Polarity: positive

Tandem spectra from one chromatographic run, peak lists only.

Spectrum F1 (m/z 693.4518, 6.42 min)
mz	89.0612	133.0919	201.1301	205.0365	357.2510	369.2895	405.1301	421.2519	443.0005	453.2531	512.8674	516.2827	615.8556	691.4227
RA	46.95	100.00	46.95	61.23	53.08	57.18	83.69	53.08	61.23	55.13	53.08	57.18	55.13	77.59

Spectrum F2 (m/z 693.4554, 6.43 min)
mz	167.1100	299.9607	332.2382	373.9517	381.2127	399.1919	488.1819	519.6942	531.9210	535.3360	564.8010	650.9899	655.4490	693.4523
RA	7.82	6.63	8.06	6.87	6.63	6.87	6.63	7.35	7.35	6.87	6.87	7.35	6.16	100.00

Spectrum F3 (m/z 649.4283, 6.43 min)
mz	141.0225	209.0473	305.2591	336.2574	546.8262	563.2844	568.3017	589.0512	602.6177	606.3321	622.7591	646.8839	647.4167	649.4285
RA	7.14	7.14	7.69	7.69	12.08	7.69	9.61	9.89	7.14	7.69	9.34	9.89	24.17	100.00

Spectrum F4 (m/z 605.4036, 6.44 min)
mz	145.1001	190.0804	246.8775	300.2626	329.1305	425.2357	425.3531	451.1997	458.7927	465.1964	535.1037	566.5240	603.3870	605.4058
RA	8.41	7.79	8.72	7.79	7.17	9.03	8.10	10.28	7.79	7.79	8.41	9.97	15.26	100.00

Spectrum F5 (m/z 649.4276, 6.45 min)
mz	194.1159	258.2624	305.1776	309.1633	335.2603	373.2380	403.3438	559.2069	569.2534	632.4555	647.3374	647.4099	647.9065	649.4341
RA	7.48	6.85	7.48	7.79	8.41	8.41	14.01	7.79	7.79	8.10	8.41	29.59	7.48	100.00

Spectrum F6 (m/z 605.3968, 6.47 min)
mz	133.0886	145.1194	184.0928	219.0271	260.8654	305.0205	376.1733	407.2422	424.2394	425.3760	464.8075	467.1527	483.7086	537.1864
RA	74.97	62.51	64.99	92.50	74.97	70.01	72.49	94.98	92.50	100.00	79.99	79.99	72.49	70.01

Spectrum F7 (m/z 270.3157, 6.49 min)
mz	76.9999	169.1913	169.9940	185.0829	251.2118	253.2106	254.2173	270.3133
RA	5.95	5.04	5.49	4.81	11.21	8.70	5.95	100.00

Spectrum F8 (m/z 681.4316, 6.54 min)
mz	153.0891	159.1135	244.1652	257.0293	311.2592	378.2420	447.1076	495.2606	663.3753	673.3295	679.1705	679.4138	679.4456	681.4340
RA	8.44	9.69	8.12	8.75	7.19	10.00	7.50	9.38	7.81	9.38	8.12	12.82	11.88	100.00

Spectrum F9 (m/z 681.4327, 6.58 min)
mz	107.0840	117.9675	155.0210	191.1384	206.1454	229.0807	327.1785	340.1000	399.2279	408.2279	541.1617	609.2380	679.4291	681.4384
RA	5.62	7.97	6.32	6.79	6.32	13.11	7.97	5.86	5.86	7.03	6.32	8.43	9.37	100.00

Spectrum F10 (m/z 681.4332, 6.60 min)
mz	184.0748	217.1601	279.2010	333.1428	388.2851	399.2400	440.1590	489.6857	523.2569	611.3276	642.5806	661.4033	679.4174	681.4351
RA	7.83	7.83	8.13	9.34	8.13	8.13	7.53	9.03	8.73	7.53	9.03	9.64	12.05	100.00

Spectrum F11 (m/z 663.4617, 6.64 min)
mz	159.1116	245.1534	249.1063	342.1667	364.0684	405.0297	487.4007	625.2797	627.3581	632.8117	644.3693	657.1483	661.4591	663.4586
RA	6.96	5.96	6.36	5.17	4.57	4.77	9.14	4.97	5.57	4.77	6.36	4.57	5.96	100.00

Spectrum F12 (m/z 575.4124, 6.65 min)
mz	156.0677	179.0711	183.1666	221.2195	227.1866	250.1545	311.1071	397.3584	448.2437	465.3177	529.2532	573.3440	573.3725	575.4165
RA	2.74	2.47	2.29	2.65	3.27	3.44	3.27	2.56	3.80	2.65	2.47	3.53	4.59	100.00

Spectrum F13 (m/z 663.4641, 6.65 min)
mz	109.1012	184.0750	259.1291	295.2017	341.3021	350.9937	416.0881	459.1005	477.3382	481.3154	485.6801	549.3621	661.3436	663.4650
RA	5.96	9.86	7.57	6.19	5.51	5.51	8.95	5.73	5.73	5.96	7.34	6.42	11.69	100.00

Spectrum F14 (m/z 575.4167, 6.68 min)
mz	131.0891	137.1049	137.1243	173.1348	270.3160	299.1636	309.7719	395.3614	397.4268	413.3962	506.0201	531.1616	534.3147	575.4135
RA	5.22	3.39	3.65	3.39	3.39	4.04	4.82	5.47	3.65	8.87	3.26	4.56	3.52	100.00

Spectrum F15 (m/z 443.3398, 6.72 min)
mz	83.0833	129.1369	135.1197	189.1258	217.1912	249.1620	263.2363	267.1187	271.1537	369.7847	396.3370	425.3736	441.3270	443.3360
RA	2.84	3.73	4.44	2.66	4.26	2.84	2.58	2.93	2.66	3.02	2.75	2.84	10.75	100.00

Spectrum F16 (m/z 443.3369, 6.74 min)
mz	79.0614	127.1119	148.9600	149.1353	175.1185	191.1667	285.1820	322.2594	402.8788	426.3506	441.2958	441.3284	441.3745	443.3347
RA	5.09	4.80	4.36	7.42	7.12	7.12	5.23	4.80	4.65	4.94	6.98	6.68	7.42	100.00

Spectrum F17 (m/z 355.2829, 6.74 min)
mz	95.0136	97.1031	99.0627	100.0771	161.1241	184.1263	263.2297	265.7343	272.1246	331.3001	332.2918	349.3101	353.3754	355.2840
RA	8.22	16.71	5.67	11.61	5.67	5.67	6.23	5.95	10.48	26.90	5.95	5.95	8.50	100.00

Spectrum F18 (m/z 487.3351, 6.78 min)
mz	99.0734	123.1156	219.0457	285.1793	297.0289	369.3236	423.3157	439.3258	442.3535	469.3336	470.3367	484.3857	485.1107	485.3260
RA	8.56	10.96	8.02	13.90	9.36	10.69	15.25	18.44	7.75	100.00	61.23	10.96	13.90	47.58

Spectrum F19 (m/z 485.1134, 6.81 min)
mz	83.0835	89.0622	123.1161	145.0140	159.0411	161.0935	289.2491	339.2681	399.0101	439.3295	469.3334	470.3309	483.3925	485.1083
RA	9.14	7.57	7.83	7.05	10.44	9.40	7.31	9.92	8.62	8.87	54.83	11.49	11.22	100.00

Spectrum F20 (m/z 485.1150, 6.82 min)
mz	80.9485	125.0582	162.9531	202.1315	354.3389	398.2385	428.5147	434.4177	439.3179	469.3324	471.3387	483.3046	483.3315	485.1148
RA	10.88	9.36	8.76	11.18	11.78	8.15	8.15	9.67	16.92	57.71	11.78	9.97	8.76	100.00

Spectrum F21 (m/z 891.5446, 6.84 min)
mz	133.0872	189.1260	243.1045	244.9113	266.9434	270.3106	410.2239	622.0272	642.4688	659.4961	874.6119	888.6320	889.5818	891.5480
RA	6.19	4.01	4.35	4.35	5.52	4.35	5.35	8.20	4.18	4.35	5.85	6.02	4.68	100.00

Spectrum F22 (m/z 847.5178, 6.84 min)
mz	87.0368	189.1629	199.0926	205.0884	320.1591	331.1711	479.2555	488.0689	515.3044	575.8760	634.7244	671.3079	829.0634	847.5123
RA	4.61	4.79	4.97	4.05	5.89	4.97	5.71	4.42	4.79	4.61	4.24	6.45	4.61	100.00

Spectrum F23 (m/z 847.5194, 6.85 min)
mz	215.1357	227.1331	280.2626	296.0266	324.2371	324.9252	333.2129	419.2165	624.0765	675.3428	741.0588	812.2993	845.5297	847.5181
RA	3.88	3.63	3.25	4.50	3.25	3.38	3.25	3.25	3.63	3.50	3.25	3.63	5.63	100.00

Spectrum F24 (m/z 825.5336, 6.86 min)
mz	161.0599	274.9434	277.0082	305.2430	350.2539	419.0617	479.2431	513.3068	559.2985	571.0353	635.4239	640.5388	712.4354	825.5350
RA	3.83	5.06	3.83	3.83	3.56	4.24	3.28	3.15	3.15	3.28	3.56	3.28	3.83	100.00

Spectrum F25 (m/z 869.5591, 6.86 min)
mz	89.0600	133.0870	139.1152	211.0914	231.1738	267.1206	277.0341	390.9865	420.2327	436.2267	587.3771	595.4035	867.5336	869.5587
RA	5.55	7.33	5.11	5.55	5.78	6.89	6.22	5.33	4.89	6.89	5.11	5.78	7.56	100.00

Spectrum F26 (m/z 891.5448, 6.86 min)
mz	161.0033	241.1449	259.1003	270.1714	271.3339	289.1837	346.2780	544.2344	550.9935	564.2958	640.1812	858.6349	889.6164	891.5415
RA	8.09	4.93	4.93	4.93	6.71	5.33	4.73	4.54	4.34	5.92	4.93	4.73	6.90	100.00

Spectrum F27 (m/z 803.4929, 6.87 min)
mz	123.0790	139.1092	184.0702	248.9931	358.9661	373.3005	381.2327	472.9783	540.3885	604.5232	720.9689	785.5430	799.5387	803.4903
RA	3.39	3.13	4.17	3.39	3.13	3.52	3.39	3.78	3.65	3.65	3.13	5.35	3.00	100.00

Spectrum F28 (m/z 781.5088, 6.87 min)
mz	107.0513	107.0682	137.0929	177.1098	184.0703	217.1602	225.0239	245.1069	369.2834	385.2190	413.3057	576.4130	679.0621	781.5078
RA	6.02	3.78	3.50	3.36	3.78	4.34	4.20	5.18	4.20	4.20	5.45	4.06	3.64	100.00

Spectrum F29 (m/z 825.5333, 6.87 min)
mz	84.0488	133.0902	175.0933	222.1075	323.2189	341.3174	351.2543	369.6748	378.2218	545.2318	641.3923	821.5779	822.4815	825.5336
RA	5.19	6.23	5.81	5.19	4.98	4.77	4.98	6.02	6.43	4.98	4.98	7.06	5.19	100.00

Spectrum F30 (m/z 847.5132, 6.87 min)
mz	106.0747	117.0858	133.0889	177.1103	416.3537	417.3361	476.1825	541.3834	568.9575	665.5590	761.2516	819.7094	843.0784	847.5157
RA	4.14	5.94	6.48	4.32	9.17	5.40	3.96	4.50	5.22	6.48	3.96	4.50	4.14	100.00

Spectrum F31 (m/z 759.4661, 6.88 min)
mz	89.0574	133.0692	133.0859	175.1186	176.0157	233.0970	303.2220	497.3205	545.3680	597.0936	615.4406	741.5381	742.5186	759.4645
RA	2.27	3.20	6.19	2.37	2.37	2.68	3.30	2.89	2.47	2.89	2.58	4.02	2.78	100.00

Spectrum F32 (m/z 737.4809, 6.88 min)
mz	85.0688	119.0837	133.0851	177.1187	199.0940	287.0321	287.1475	391.1891	439.1993	626.1566	633.3626	677.0426	735.4395	737.4776
RA	3.42	3.54	6.47	2.93	3.05	2.69	2.81	4.15	4.15	3.54	2.81	4.52	3.30	100.00

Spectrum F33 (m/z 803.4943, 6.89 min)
mz	183.0946	199.1016	229.1372	317.9946	330.2512	337.1335	384.2424	469.2957	520.7424	644.0200	664.4685	781.7864	801.4724	803.4855
RA	5.15	5.36	5.77	6.81	6.19	5.15	6.60	7.21	5.77	5.36	5.77	5.98	5.36	100.00

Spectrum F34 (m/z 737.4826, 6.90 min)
mz	89.0574	111.0432	120.0828	131.0479	133.0881	185.0773	291.1899	375.2273	397.3754	471.3925	699.0497	734.0674	735.5083	737.4828
RA	5.94	2.85	3.21	2.73	3.33	3.21	2.73	3.21	3.68	3.92	3.09	2.85	2.97	100.00

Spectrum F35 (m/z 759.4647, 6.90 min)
mz	175.1024	248.9035	267.1806	350.2549	358.9904	453.2908	487.2559	522.7089	570.9986	602.2605	623.4742	644.3824	741.5076	759.4642
RA	4.84	4.84	4.99	3.78	5.29	5.45	4.24	3.78	4.54	4.39	4.24	3.93	4.08	100.00

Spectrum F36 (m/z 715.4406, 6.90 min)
mz	83.0736	131.0518	133.0639	239.2059	270.3140	283.2212	328.2213	553.1641	648.3755	663.5107	693.3215	694.0848	712.4620	715.4390
RA	2.57	2.16	2.08	2.24	3.74	2.08	3.49	2.24	2.57	2.24	2.41	2.32	2.99	100.00

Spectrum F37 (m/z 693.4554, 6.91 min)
mz	87.0426	89.0598	133.0793	164.1147	206.0773	211.0653	218.9987	234.0711	236.1395	245.0457	377.2708	453.0961	605.2504	693.4559
RA	1.88	2.03	3.09	1.66	2.41	1.58	2.26	1.96	2.26	1.73	1.58	1.58	2.03	100.00

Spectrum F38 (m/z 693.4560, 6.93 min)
mz	133.0713	133.0997	147.1142	163.1117	199.0849	231.1742	259.2057	332.0703	397.1064	397.1243	411.2733	657.4718	690.0991	693.4560
RA	3.11	5.18	3.11	3.63	3.63	3.37	4.02	3.11	3.37	4.14	4.92	3.24	4.40	100.00

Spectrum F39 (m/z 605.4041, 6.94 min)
mz	133.0658	133.0855	134.0994	160.1309	172.0655	221.1389	225.1271	282.1766	313.2016	324.1033	351.2495	427.0180	479.6962	605.4028
RA	4.82	5.34	2.89	3.07	3.07	2.45	2.10	2.89	2.45	2.80	2.45	2.71	3.41	100.00

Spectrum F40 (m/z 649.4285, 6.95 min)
mz	136.0862	147.0717	184.0712	211.1458	221.1408	251.1761	369.2382	393.2722	409.7563	465.2445	519.2593	579.2668	647.4016	649.4297
RA	2.20	2.52	2.67	2.44	2.12	2.20	2.44	2.91	2.12	2.60	2.83	2.20	2.75	100.00

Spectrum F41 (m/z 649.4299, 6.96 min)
mz	90.9731	95.0863	133.1005	177.1166	184.0663	211.1465	221.1375	265.1612	311.2101	325.2525	379.0522	465.3246	481.3169	649.4345
RA	4.56	4.40	5.54	5.54	4.24	4.24	4.24	3.91	3.91	4.07	4.72	4.56	4.07	100.00

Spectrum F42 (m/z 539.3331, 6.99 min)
mz	133.0840	205.1205	253.2111	268.0210	300.1644	345.2845	371.2908	390.3220	395.7840	406.0129	433.3181	459.3657	497.2513	539.3367
RA	3.27	1.75	2.28	1.90	2.21	2.06	1.83	3.20	2.36	2.06	2.06	1.98	1.75	100.00

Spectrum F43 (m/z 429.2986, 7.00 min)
mz	107.0487	133.0628	159.1186	185.1002	204.0152	211.0955	225.1327	231.1844	335.1935	381.3165	411.3312	427.2785	427.3220	429.3004
RA	2.61	2.11	2.70	3.88	2.19	2.95	2.36	2.36	2.36	7.33	2.53	3.20	17.02	100.00

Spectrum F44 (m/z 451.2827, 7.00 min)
mz	90.0634	131.0481	174.1352	199.1749	229.1590	233.1900	329.2779	346.2816	361.1833	418.1854	419.2578	431.3501	449.3011	451.2809
RA	1.71	2.07	2.00	1.93	1.57	1.64	1.78	2.71	3.43	1.64	1.93	2.43	51.81	100.00

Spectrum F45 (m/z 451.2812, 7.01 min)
mz	89.0577	135.0826	138.9080	171.1040	328.2682	345.2857	382.6791	389.2939	415.3661	434.3246	434.3795	435.3275	449.3043	451.2817
RA	5.36	2.88	2.64	2.80	2.88	3.73	2.64	2.96	2.57	2.88	2.72	3.50	60.74	100.00

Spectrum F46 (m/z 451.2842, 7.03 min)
mz	81.0718	127.1124	133.0704	134.0698	135.0744	135.1203	184.9415	225.0443	343.3009	415.3321	433.3387	449.3064	449.3701	451.2834
RA	3.01	4.38	3.01	3.01	5.75	3.97	3.97	4.38	3.56	3.42	4.66	72.07	3.70	100.00

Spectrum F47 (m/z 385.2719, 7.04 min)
mz	83.0110	107.0466	121.0662	122.0667	123.0800	131.0840	143.1428	170.1076	225.1282	225.1651	279.1638	287.2763	369.8004	385.2730
RA	5.83	6.79	6.15	5.83	10.68	6.15	8.74	6.47	5.83	6.15	6.79	6.47	10.68	100.00

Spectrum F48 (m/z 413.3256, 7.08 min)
mz	83.0878	95.0880	136.9341	185.1346	189.1081	208.9413	301.1816	317.2556	361.3100	393.3625	401.3214	411.3250	411.3640	413.3240
RA	7.61	7.27	8.65	8.65	7.61	7.61	7.61	11.42	7.96	14.88	12.81	7.61	16.61	100.00

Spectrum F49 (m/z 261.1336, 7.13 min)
mz	168.8518	225.1510	238.9411	239.1305	243.2335	244.1409	259.1165	261.1320
RA	5.06	6.02	8.67	5.78	5.30	6.26	5.30	100.00

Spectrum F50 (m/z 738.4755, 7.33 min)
mz	133.0840	243.1545	265.1098	303.1909	309.1887	333.7729	342.1833	465.3077	604.8753	735.4616	735.5665	735.9803	736.5077	738.4751
RA	7.23	5.51	6.54	4.82	4.82	5.51	5.51	5.33	6.71	9.30	5.51	7.57	7.57	100.00

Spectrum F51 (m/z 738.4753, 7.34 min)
mz	80.9511	93.0680	133.0878	183.1030	261.1382	329.0664	439.3354	482.3966	493.3263	728.4822	735.1583	735.9903	736.4885	738.4766
RA	7.34	8.19	13.56	9.32	8.19	8.76	8.47	8.19	9.89	10.17	9.32	18.64	22.03	100.00

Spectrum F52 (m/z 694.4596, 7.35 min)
mz	172.0948	193.1550	199.1273	230.1327	243.1506	294.9796	295.1134	407.3079	428.2554	496.7789	536.3474	671.2139	692.4617	694.4497
RA	9.85	8.36	7.46	9.55	9.55	7.46	7.17	8.06	11.05	7.76	8.65	8.65	8.06	100.00

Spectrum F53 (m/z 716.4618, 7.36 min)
mz	133.0862	175.1461	289.2249	367.7779	389.2187	532.3516	635.3405	647.6188	682.4964	705.4502	713.3549	713.9937	714.4872	716.4645
RA	3.09	4.02	5.72	4.95	3.56	3.25	3.25	3.71	5.10	3.25	3.56	8.19	8.04	100.00

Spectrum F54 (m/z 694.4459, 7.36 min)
mz	93.0687	131.0975	155.1026	159.1162	188.1059	239.1227	254.1449	427.0090	499.4165	683.4849	691.9597	692.1666	692.4620	694.4454
RA	4.34	4.47	3.68	6.96	4.60	3.28	4.60	3.94	3.81	3.55	6.30	4.47	10.38	100.00

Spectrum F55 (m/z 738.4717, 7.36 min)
mz	89.0626	173.0717	199.1321	273.1384	419.2359	463.1354	547.3595	549.3803	620.3186	623.4324	671.5879	735.4285	736.4970	738.4755
RA	6.03	6.03	6.30	6.85	6.30	7.12	6.30	6.30	6.03	6.30	8.22	6.57	16.71	100.00

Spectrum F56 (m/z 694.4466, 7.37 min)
mz	87.0435	89.0605	90.0604	93.0688	122.1020	185.0794	448.9687	502.6135	683.9733	691.4192	691.4506	691.9689	692.4867	694.4492
RA	2.79	5.12	3.61	2.79	3.38	3.14	2.91	3.26	3.96	3.96	5.24	13.85	6.40	100.00

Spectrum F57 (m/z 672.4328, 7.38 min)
mz	133.0876	166.0867	177.1084	196.0988	221.1491	243.1548	301.1780	332.2313	410.7969	616.2070	661.9578	669.9592	670.4666	672.4373
RA	7.01	3.32	6.26	3.03	3.41	5.31	2.84	4.27	3.32	3.41	4.36	10.14	5.78	100.00

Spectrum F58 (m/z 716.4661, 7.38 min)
mz	80.0539	89.0610	133.0821	243.2056	325.2052	397.2486	412.2508	465.2195	469.3893	523.3160	684.4656	713.4528	713.9847	716.4623
RA	9.39	5.16	7.04	6.10	6.57	5.63	6.10	5.16	5.16	7.51	5.63	10.33	11.74	100.00

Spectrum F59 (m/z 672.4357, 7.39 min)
mz	89.0634	102.0674	177.1102	189.1595	256.0257	287.1780	539.3736	560.8448	661.4397	661.9388	668.9143	669.9607	670.4524	672.4362
RA	3.06	3.16	5.45	2.87	2.87	4.40	3.06	3.44	4.21	4.68	3.44	3.54	5.26	100.00

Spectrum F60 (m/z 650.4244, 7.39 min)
mz	89.0604	102.0677	133.0946	175.1012	177.1093	221.1393	289.7400	451.1623	527.8213	590.1900	647.9512	648.3719	648.4401	650.4230
RA	7.25	3.56	6.14	5.28	6.14	9.58	2.95	3.93	3.32	4.42	6.02	4.18	13.15	100.00

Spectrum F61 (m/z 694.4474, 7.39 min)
mz	82.9467	89.0627	133.0852	177.1063	199.1304	205.1856	297.0251	430.2480	549.8152	626.2259	691.9640	692.4171	692.4671	694.4506
RA	6.63	8.93	8.42	7.91	10.21	8.93	7.14	7.14	8.42	6.88	15.31	8.93	17.35	100.00

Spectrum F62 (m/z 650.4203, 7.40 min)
mz	89.0628	133.0848	177.1136	199.1259	265.1594	269.1799	300.7318	311.7538	535.4454	636.9222	639.4374	647.9543	648.4457	650.4213
RA	2.56	3.41	3.48	3.55	4.19	2.34	3.55	2.27	2.56	2.70	2.27	3.27	4.90	100.00

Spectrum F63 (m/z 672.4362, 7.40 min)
mz	89.0618	118.0916	141.1615	191.1139	209.0818	221.1333	240.0830	283.1770	439.3047	554.1758	628.2258	669.9434	670.4553	672.4314
RA	4.93	5.07	4.06	4.93	4.20	3.77	3.91	9.56	5.51	5.07	4.49	8.55	12.18	100.00

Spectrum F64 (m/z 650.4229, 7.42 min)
mz	80.0555	123.1163	161.1166	177.1181	269.2908	276.1487	455.3893	473.3442	527.2954	545.3627	639.9111	647.4604	648.3912	650.4238
RA	3.60	3.04	3.04	4.84	3.83	3.83	3.94	3.38	4.17	4.96	3.15	6.20	3.60	100.00

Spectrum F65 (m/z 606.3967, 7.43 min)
mz	89.0608	102.0667	133.0875	144.0770	177.1117	232.1329	352.2084	373.3099	397.2344	527.2763	602.8793	603.9116	604.4128	606.3949
RA	4.47	2.27	7.36	2.58	2.77	2.89	3.02	2.20	2.39	2.64	2.52	5.47	3.90	100.00

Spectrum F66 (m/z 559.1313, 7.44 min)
mz	147.0838	164.0999	205.0894	206.1638	241.0883	283.0356	298.0810	301.0647	301.2079	333.2007	371.3341	373.1006	461.3412	559.1339
RA	5.12	4.75	5.30	4.75	4.75	4.57	6.03	5.48	7.86	6.58	6.76	8.96	4.75	100.00

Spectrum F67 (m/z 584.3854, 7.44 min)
mz	83.0843	89.0574	123.1177	133.0824	177.1110	181.1218	221.1402	222.1444	243.1587	525.4185	581.8885	581.9176	582.4090	584.3824
RA	2.65	3.02	2.80	3.61	4.64	2.50	3.83	3.68	2.94	3.17	2.80	3.53	2.73	100.00

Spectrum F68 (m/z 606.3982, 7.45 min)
mz	133.0242	133.0830	161.1184	199.1136	239.1416	285.1575	299.1621	305.2538	365.9578	469.2548	595.4166	595.9200	603.9204	606.3941
RA	2.62	2.72	2.62	3.02	2.52	2.62	3.23	2.62	3.43	2.52	2.82	3.23	6.35	100.00

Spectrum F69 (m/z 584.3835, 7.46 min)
mz	89.0566	124.0821	125.0591	177.1096	199.1195	210.1199	233.0615	261.1305	265.1675	455.2980	540.9310	573.8845	582.4178	584.3823
RA	4.64	3.06	3.41	3.06	4.03	3.06	2.62	2.97	2.97	2.45	3.24	4.03	2.54	100.00

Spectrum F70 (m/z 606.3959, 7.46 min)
mz	124.0810	133.0854	137.0513	177.1131	192.1840	194.1226	221.1392	273.1749	357.3385	580.3533	595.4022	603.2584	604.4118	606.4001
RA	4.53	7.14	4.39	8.24	4.53	4.26	4.67	4.26	4.81	4.26	5.36	5.91	6.46	100.00

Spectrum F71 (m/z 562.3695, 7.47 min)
mz	99.1183	166.0888	181.0603	221.1355	333.1914	439.2789	504.3147	505.2981	551.3720	559.1269	559.3677	560.1247	560.3946	562.3645
RA	6.14	2.87	2.78	3.57	5.35	4.16	3.27	2.87	3.47	13.98	6.94	13.58	4.56	100.00

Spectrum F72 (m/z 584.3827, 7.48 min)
mz	89.0563	117.0903	124.0790	177.1137	221.1364	265.1619	276.1569	317.1669	342.1440	344.2526	388.7937	570.3304	582.4404	584.3800
RA	4.63	6.08	4.78	3.62	4.20	3.18	4.63	3.33	3.62	3.91	4.34	4.20	3.33	100.00

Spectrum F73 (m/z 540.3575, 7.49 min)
mz	89.0574	133.0849	190.1172	199.1253	210.0009	210.1199	246.9697	417.2434	424.3046	499.2993	537.8850	538.2618	538.3679	540.3566
RA	3.07	7.35	2.50	3.31	3.47	5.65	2.26	2.42	2.75	2.67	4.44	2.26	2.99	100.00

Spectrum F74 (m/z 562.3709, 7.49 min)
mz	89.0533	124.0769	166.1295	177.1157	188.1006	199.1273	232.1382	320.1867	439.2491	551.3639	559.1266	560.1318	560.3879	562.3683
RA	3.47	3.58	2.82	3.36	2.93	4.88	4.12	3.47	3.04	2.93	7.37	12.04	4.23	100.00

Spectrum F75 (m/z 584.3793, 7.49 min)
mz	125.0586	133.0821	146.0943	161.1468	219.1119	418.7843	433.8016	468.2071	504.8701	518.3448	547.3926	573.3829	573.8909	584.3846
RA	6.74	12.79	7.21	7.21	8.61	6.74	8.61	9.53	6.98	12.79	9.53	9.53	9.30	100.00

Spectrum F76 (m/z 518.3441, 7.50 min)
mz	89.0610	124.0703	133.0826	139.0799	155.1041	169.1958	177.1165	313.3135	395.2242	396.7261	406.7589	463.2561	512.3516	518.3412
RA	2.64	3.56	3.28	2.64	5.11	2.64	4.56	2.92	2.83	2.83	4.19	2.55	3.19	100.00

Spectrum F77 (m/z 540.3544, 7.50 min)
mz	89.0611	109.0746	124.0805	133.0869	177.1054	188.1068	199.1163	236.9948	254.1487	282.2747	537.3705	537.8767	538.5530	540.3580
RA	6.01	3.65	7.54	4.00	4.12	3.06	3.53	3.18	3.65	5.42	3.18	3.65	4.59	100.00

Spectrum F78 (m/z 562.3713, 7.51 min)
mz	133.0927	163.1383	166.0899	188.0972	189.1087	199.1163	244.1556	282.2769	353.2174	551.8792	559.1401	559.5078	560.1351	562.3693
RA	4.92	4.50	4.22	5.62	4.64	4.78	3.94	4.64	3.52	6.33	5.20	3.66	4.22	100.00

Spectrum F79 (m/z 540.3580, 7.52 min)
mz	84.0877	133.0842	177.1106	209.1171	239.2412	265.1602	266.0612	322.2342	323.3178	356.0730	421.2755	507.3456	529.8804	540.3539
RA	4.66	8.60	4.66	4.48	5.38	6.63	4.30	4.48	6.09	4.48	5.20	5.20	4.30	100.00

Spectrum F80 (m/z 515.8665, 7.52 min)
mz	89.0584	133.0869	175.1306	222.1451	244.1459	275.2718	319.2296	437.3369	442.3719	461.3068	475.2430	486.3095	513.3364	514.3073
RA	41.38	100.00	39.65	41.38	39.65	43.12	48.27	44.82	37.94	51.71	41.38	41.38	55.18	56.88

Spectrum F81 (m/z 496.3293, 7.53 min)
mz	89.0615	155.1009	232.1302	365.7983	403.8901	427.3286	441.2665	457.3054	492.3594	493.3213	493.8155	493.8677	494.3221	496.3283
RA	9.69	3.92	3.69	3.69	4.04	3.34	3.81	3.46	3.34	7.50	3.34	4.04	3.69	100.00

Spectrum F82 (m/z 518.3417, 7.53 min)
mz	131.0738	133.0739	177.1110	203.1766	239.1022	246.1508	284.8541	303.9678	314.3099	366.2666	459.0090	505.1406	516.3804	518.3455
RA	4.57	4.93	4.02	4.75	4.75	5.67	5.12	3.84	4.75	5.85	4.21	4.39	4.02	100.00

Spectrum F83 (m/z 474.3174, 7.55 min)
mz	89.0589	171.0739	174.1282	177.1062	203.1842	232.1474	309.1917	349.0955	361.0081	411.3579	455.3018	455.3488	471.3550	474.3178
RA	3.67	3.82	3.97	5.95	4.58	3.67	3.51	3.97	3.82	3.67	3.67	4.73	6.72	100.00

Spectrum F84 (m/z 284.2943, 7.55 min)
mz	80.9479	88.0765	90.9757	96.9852	97.0619	135.1068	149.0859	195.1755	203.1518	216.9410	245.1277	247.2365	260.1410	284.2962
RA	5.83	3.75	5.00	3.54	4.58	4.58	3.75	5.00	7.92	6.87	4.17	3.96	5.83	100.00

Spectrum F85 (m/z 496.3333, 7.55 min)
mz	133.0891	170.1213	173.0815	175.0893	177.1124	211.0141	217.1934	313.2706	335.2649	454.3340	461.3461	471.8384	475.3373	496.3280
RA	8.03	5.51	5.73	7.57	5.04	4.59	7.11	4.59	5.28	7.57	4.59	7.11	4.59	100.00

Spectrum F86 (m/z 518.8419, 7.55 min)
mz	80.9499	109.0941	117.0892	133.0835	159.1132	177.1225	281.0935	439.3476	483.2771	485.8250	500.3530	516.3966	517.2852	518.8441
RA	6.52	5.98	9.24	10.87	7.07	7.34	5.98	8.70	5.98	6.25	13.32	7.61	8.70	100.00

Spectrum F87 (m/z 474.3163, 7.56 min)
mz	124.0805	155.0980	173.0827	175.0944	181.1221	221.1187	243.1420	291.1929	425.2655	433.2320	438.2581	457.3513	463.3406	474.3160
RA	7.49	7.22	8.29	9.09	7.75	6.15	7.75	6.15	8.83	7.75	6.15	8.02	6.41	100.00

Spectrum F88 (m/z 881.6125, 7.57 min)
mz	86.0958	137.1334	165.1299	295.0739	445.2479	493.3169	606.3717	608.9783	658.4247	779.4980	796.5806	799.0626	826.2971	881.6163
RA	6.73	8.73	5.73	6.73	5.73	5.73	5.98	5.49	7.23	5.49	7.48	5.73	6.73	100.00

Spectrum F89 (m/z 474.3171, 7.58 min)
mz	138.0629	145.1021	181.1625	221.0975	221.1320	232.9917	355.2537	419.3073	422.2441	471.3243	471.3587	472.3157	472.4117	474.3181
RA	7.06	8.47	10.17	7.63	9.61	7.63	6.49	8.19	9.04	11.87	7.91	7.06	7.34	100.00

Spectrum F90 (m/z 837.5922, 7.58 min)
mz	89.0578	161.1310	313.8711	320.9851	395.3005	423.2392	427.2721	485.0273	495.3724	549.1117	551.3645	833.5283	835.5338	837.5980
RA	3.95	5.92	3.95	4.31	4.67	4.67	6.64	4.85	6.29	5.03	4.31	3.95	8.62	100.00

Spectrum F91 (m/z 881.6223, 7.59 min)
mz	197.0775	215.1099	234.1085	331.1851	368.2885	426.2935	439.2203	493.6761	521.3439	589.3861	612.2432	808.9868	874.1441	881.6176
RA	7.07	8.04	8.36	7.07	8.04	7.71	7.07	7.71	11.58	9.00	7.40	7.71	8.36	100.00
